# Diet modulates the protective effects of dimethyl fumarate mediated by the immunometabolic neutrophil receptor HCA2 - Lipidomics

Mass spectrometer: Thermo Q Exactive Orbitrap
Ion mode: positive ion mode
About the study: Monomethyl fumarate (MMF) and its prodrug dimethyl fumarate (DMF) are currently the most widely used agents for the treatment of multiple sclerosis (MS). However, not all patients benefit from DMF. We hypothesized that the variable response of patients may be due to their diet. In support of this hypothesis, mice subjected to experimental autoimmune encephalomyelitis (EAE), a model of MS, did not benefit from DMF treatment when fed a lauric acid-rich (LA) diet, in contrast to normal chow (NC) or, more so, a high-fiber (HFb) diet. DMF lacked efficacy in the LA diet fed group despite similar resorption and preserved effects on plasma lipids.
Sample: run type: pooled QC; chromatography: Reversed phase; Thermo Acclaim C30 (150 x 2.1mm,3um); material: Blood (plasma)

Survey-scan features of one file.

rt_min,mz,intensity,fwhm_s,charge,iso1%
1.18,796.470,1.2e7,13,-,-
1.18,729.928,9.8e6,10,-,-
1.20,773.954,1.1e7,9,-,-
1.20,606.364,9.9e6,6,2,78
1.20,584.352,8.6e6,11,-,-
1.20,871.022,7.1e6,16,-,-
1.20,892.533,6.5e6,21,2,88
1.20,795.968,6.4e6,18,-,-
1.20,602.684,4.4e6,9,3,117
1.20,514.968,4.0e6,14,-,-
1.20,588.344,3.3e6,14,-,-
1.20,868.503,2.7e6,7,-,-
1.23,704.881,1.1e7,12,2,81
1.23,850.985,1.0e7,6,-,-
1.23,481.258,9.8e6,6,-,-
1.23,828.971,9.7e6,14,2,83
1.23,806.959,9.5e6,14,2,118
1.23,558.658,8.8e6,7,3,77
1.23,719.409,7.6e6,14,2,52
1.23,573.334,7.3e6,6,-,-
1.23,543.984,6.8e6,14,-,-
1.23,630.855,6.8e6,6,2,110
1.23,652.868,6.4e6,14,2,91
1.23,529.309,6.2e6,11,-,-
1.23,525.284,6.1e6,14,-,-
1.23,563.984,6.1e6,14,-,-
1.23,437.232,5.9e6,11,-,-
1.23,1067.570,5.6e6,7,-,-
1.23,683.371,5.4e6,12,-,-
1.23,785.408,5.3e6,7,-,-
1.23,638.842,4.9e6,10,2,74
1.23,749.910,4.3e6,16,2,79
1.23,593.334,4.2e6,14,-,-
1.23,576.637,4.2e6,7,-,-
1.23,754.421,4.0e6,6,-,-
1.23,824.478,2.9e6,9,-,-
1.26,611.319,1.2e7,10,2,94
1.26,726.894,1.0e7,12,2,79
1.26,957.488,8.5e6,8,-,-
1.26,1111.598,6.9e6,10,1,71
